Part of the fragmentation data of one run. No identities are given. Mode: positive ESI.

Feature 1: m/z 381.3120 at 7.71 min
379.3421 55
379.2956 55
379.1793 73
379.0243 50
377.1746 33
368.7003 60
364.2200 48
362.2426 95
362.0810 20
353.0494 72
350.0717 77
339.1689 65
331.2157 17
326.2543 78
325.1767 100
319.1898 68
312.3433 72
279.2344 43
245.1611 87
229.7951 73
221.0762 97
121.1033 55

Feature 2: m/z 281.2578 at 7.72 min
264.2400 45
263.2320 44
246.2249 35
245.2235 43
238.9071 38
213.9209 52
191.1803 51
189.1631 40
179.1392 49
163.1475 51
156.8894 40
155.8442 65
149.1389 54
139.1096 66
134.9999 37
133.1093 46
123.1175 55
121.1033 41
120.1154 71
111.1134 100
107.0864 41

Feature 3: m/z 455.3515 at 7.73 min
453.3246 54
453.2568 90
452.2997 100
452.2363 58
439.3782 73
438.3611 56
423.2802 64
415.2362 59
399.2447 64
391.2919 63
381.2826 61
373.2809 59
356.2989 53
353.3187 64
308.1893 58
246.8123 76
205.1864 81
204.9898 53
201.1501 58
167.0368 66
145.1044 92
93.0673 64

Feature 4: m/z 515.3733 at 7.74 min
513.3942 47
513.3116 50
499.3526 53
471.3046 74
454.9659 59
450.3676 54
435.2582 83
435.0631 61
432.2987 51
413.2353 56
392.0875 66
349.3050 100
340.2737 50
319.0653 47
303.1927 49
293.1311 83
220.0181 61
209.0817 61
192.1336 57
145.1044 56
133.8669 81
133.0806 50

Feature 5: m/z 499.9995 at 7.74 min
498.3487 65
498.3080 56
496.8165 61
492.6555 71
483.3307 61
479.9547 77
471.2182 65
464.3785 81
464.3185 71
452.3336 58
425.6911 60
418.2264 73
387.7098 66
361.2748 76
347.1955 100
319.2147 65
311.2293 84
294.2122 55
283.1757 65
245.1456 71
177.0544 79
164.0155 79

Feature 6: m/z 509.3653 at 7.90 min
507.3292 100
506.8253 28
496.0452 33
486.5436 35
477.4426 28
467.8075 28
449.7810 28
446.8776 38
428.8590 29
419.9215 30
414.6852 27
406.6876 26
348.2200 29
333.1924 30
327.2906 32
273.0964 31
249.1410 26
225.1817 26
215.1716 35
201.1641 26
137.1124 36
129.9881 26

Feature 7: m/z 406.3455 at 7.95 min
402.0539 19
389.1462 32
380.8289 52
369.4466 58
363.7641 18
361.3210 41
360.3176 100
357.0739 63
339.2142 41
335.1651 43
298.2960 29
295.2379 27
295.1866 44
279.2117 57
265.2606 47
242.7340 23
241.2078 43
220.2578 44
195.1192 61
147.1181 51
135.0025 46
117.0944 33

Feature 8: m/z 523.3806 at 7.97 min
521.3414 100
521.2562 17
520.9420 17
520.3743 26
520.3364 19
496.3295 15
481.3387 16
421.3015 18
385.2379 16
313.2625 18
309.9182 20
285.0648 15
270.3116 16
270.2887 17
248.1277 16
216.0339 17
211.0894 34
209.0795 17
206.7834 29
152.0566 23
135.1158 15
97.1017 19

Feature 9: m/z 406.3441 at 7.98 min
404.2636 76
375.9240 89
360.3247 77
347.2592 53
339.2803 71
339.2130 63
337.2011 44
321.2096 65
309.1619 65
306.2678 65
283.2566 74
272.7876 8
256.1860 77
240.1796 65
230.1486 45
195.1164 60
136.9215 61
135.9406 100

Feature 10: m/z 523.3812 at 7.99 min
521.7326 13
521.5008 17
521.3485 100
520.3810 24
520.2835 13
519.8524 15
508.1215 13
481.3649 16
455.4593 13
451.3529 14
445.6673 22
414.2116 13
409.7883 14
407.9131 13
387.7262 13
379.7266 13
321.0883 16
296.9088 17
271.3170 15
251.0737 14
197.1174 13
195.0969 13

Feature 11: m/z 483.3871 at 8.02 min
481.8095 37
481.3466 100
481.3056 42
481.2602 60
480.3389 34
447.2733 35
442.1301 44
441.1076 40
428.2206 33
412.8717 41
407.0169 46
327.8958 37
326.7904 35
314.0977 33
276.8950 44
275.0469 34
245.1115 38
233.1866 41
214.1424 36
187.1133 33
171.1048 36
81.1032 39

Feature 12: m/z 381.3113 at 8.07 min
379.3197 64
379.2058 61
378.4009 64
338.3456 100
318.8452 66
314.9940 42
309.2840 98
307.1666 76
277.8096 46
277.1864 69
275.8064 64
262.7573 54
257.2124 68
255.0847 78
254.1796 49
227.0640 73
217.0322 63
201.0314 64
158.1908 90
135.0162 54
121.1034 71
101.8531 69

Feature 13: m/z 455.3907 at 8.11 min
453.3545 80
453.3261 44
453.2698 41
439.3703 20
437.3619 28
435.3706 100
429.2712 74
414.2881 63
413.2598 52
379.6951 69
355.2593 80
301.2140 93
289.1617 72
286.8886 28
285.1485 98
281.1867 89
227.0971 80
191.0153 61
189.8852 9
174.9871 52
115.0510 76
107.9717 30

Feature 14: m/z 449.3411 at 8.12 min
447.3296 77
447.3105 29
447.2917 82
447.1935 59
446.2849 75
445.4948 14
443.7868 50
439.5083 30
434.0969 62
431.2819 52
409.2766 71
394.0924 29
391.3947 43
383.3026 64
382.3066 75
381.2988 84
371.8025 46
333.2039 71
265.0983 66
257.1551 52
227.0432 75
161.1356 100

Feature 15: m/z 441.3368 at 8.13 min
439.3427 100
439.2538 78
425.3749 84
421.2972 61
409.3450 58
393.3612 89
375.4261 69
375.3182 59
341.3248 66
303.2312 73
281.7946 75
270.8385 84
269.2327 58
259.1696 56
235.1265 66
210.0010 70
200.1550 61
173.1518 64
147.1180 72
137.1428 64
123.1201 64
111.0918 59

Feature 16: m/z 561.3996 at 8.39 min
559.3864 57
559.3254 84
559.2219 46
558.3421 70
532.7407 62
517.8575 49
516.5948 93
499.2555 62
494.9957 52
493.2571 48
483.3578 69
470.2948 100
429.2963 64
383.7509 87
378.2194 64
370.8132 72
353.2802 92
315.0014 51
312.8293 77
267.1047 69
248.9182 82
155.0305 69

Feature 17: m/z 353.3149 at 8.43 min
351.2794 25
351.2223 23
349.3203 21
332.3761 19
332.3035 20
331.3319 21
331.2986 100
315.2698 18
313.2917 26
310.9734 24
306.9018 23
304.1780 23
288.2859 24
263.1577 25
192.0979 19
157.0092 22
156.1501 22
137.1358 28
113.0828 28
111.0561 20
104.1069 18
86.9843 22

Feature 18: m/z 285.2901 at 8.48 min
267.0655 29
262.8929 51
244.2026 100
243.2301 56
241.2323 66
241.1674 60
229.2134 60
227.1961 81
226.9052 24
215.1934 85
201.1811 65
196.2047 65
173.0811 38
165.1671 66
144.9703 34
131.0840 13
103.0759 88
95.0864 57

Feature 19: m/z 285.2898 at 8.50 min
283.1394 72
215.1980 68
206.0243 9
205.2010 74
202.1817 51
198.8535 83
181.0517 60
174.1537 77
167.1451 100
139.1145 87
135.0001 70
123.0848 75

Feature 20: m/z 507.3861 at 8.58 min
505.3391 95
505.2128 62
505.1234 70
504.8282 59
504.7924 84
499.3476 80
477.1592 69
468.3879 66
462.3517 67
419.1911 77
373.6998 92
363.2408 70
341.3535 80
310.1731 66
249.1877 69
243.1489 75
238.1507 59
195.1381 67
177.1116 78
173.1174 66
170.9951 59
147.0863 100

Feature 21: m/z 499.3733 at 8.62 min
497.8031 37
497.3437 31
497.3129 27
496.8222 28
496.3552 28
496.3152 63
489.8192 31
484.2764 31
446.3306 32
430.2942 29
415.2444 29
380.2690 28
373.2219 42
362.2289 28
358.7901 29
279.2144 29
276.1667 29
232.1300 36
210.1190 100
210.0440 29
173.1464 27
129.0571 29

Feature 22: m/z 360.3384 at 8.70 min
343.8952 52
341.3070 88
318.1875 58
308.7832 15
300.8819 69
290.1468 60
287.0229 71
268.2762 63
240.9135 27
231.2058 83
226.9592 98
207.0405 100
165.1668 81
137.1238 71
135.0021 62

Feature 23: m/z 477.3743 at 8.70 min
475.2916 75
474.3600 53
463.2679 71
459.4079 57
459.2842 92
445.2879 96
444.7967 100
430.2772 90
412.3493 59
411.3396 84
409.3221 76
389.1646 84
351.6929 55
323.0052 75
320.6952 84
270.9689 80
268.1947 96
200.1629 51
144.0752 78
140.0688 86
135.0275 98
113.0614 86

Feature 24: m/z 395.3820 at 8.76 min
393.7728 84
393.2928 100
393.2104 77
377.2874 49
375.2144 42
335.7374 48
315.3067 49
299.2729 54
297.2554 46
296.2064 43
280.9602 53
241.1924 49
221.2187 43
214.1688 46
188.1412 42
181.2001 54
178.8121 50
147.1195 48
133.0970 58
121.1057 58
117.0664 66
105.0840 49

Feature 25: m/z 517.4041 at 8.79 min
515.4337 26
515.3629 100
512.5731 51
497.3863 31
471.3102 34
410.2119 39
404.9926 26
391.1237 28
381.2953 27
299.0597 26
291.1896 29
283.9406 27
281.7082 30
270.9798 26
261.1464 50
251.1938 39
233.1154 34
226.9473 29
163.0793 39
145.1048 32
135.0026 27
126.9500 29

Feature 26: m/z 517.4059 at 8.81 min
515.3557 100
515.2653 34
514.4170 15
504.0563 21
499.2289 30
473.3599 36
449.3173 19
402.2852 21
400.2282 33
387.0133 18
381.2911 27
321.3130 23
318.8953 15
312.9843 23
310.9421 17
310.9105 23
262.1451 20
261.1471 18
233.1163 28
184.8824 28
163.1122 28
115.1106 26

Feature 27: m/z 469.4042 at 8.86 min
467.8510 43
467.3669 81
466.8184 69
466.4831 41
465.5465 43
464.9069 59
452.4317 78
449.9545 40
445.1254 74
408.7218 59
407.0533 50
403.6835 45
359.0258 100
345.1706 79
323.7827 53
314.9940 62
303.8173 72
277.1171 52
243.0534 52
242.9293 59
194.2500 76
145.1022 60

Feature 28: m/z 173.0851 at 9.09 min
114.9784 56
109.1495 53
89.1093 100

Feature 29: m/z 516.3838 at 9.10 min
514.4839 68
514.4194 75
514.3259 92
513.4103 65
476.3994 71
450.9828 76
447.1215 73
445.3390 83
399.2607 65
388.4235 65
382.9882 65
381.2827 87
378.9818 68
365.1170 70
336.9485 76
325.6651 78
311.0188 70
261.1471 65
260.9409 65
242.9848 75
184.1171 100
151.0348 75

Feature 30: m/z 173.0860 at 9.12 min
169.2169 81
159.0878 71
133.0757 71
102.8595 100
101.1050 72

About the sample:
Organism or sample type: Homo sapiens
Mass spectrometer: maXis
This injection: clinical group: healthy; method: electrospray ionization (positive), C18 reverse phase, maXis Impact; extract: ethanol-water (1:1); material: skin swab
Study: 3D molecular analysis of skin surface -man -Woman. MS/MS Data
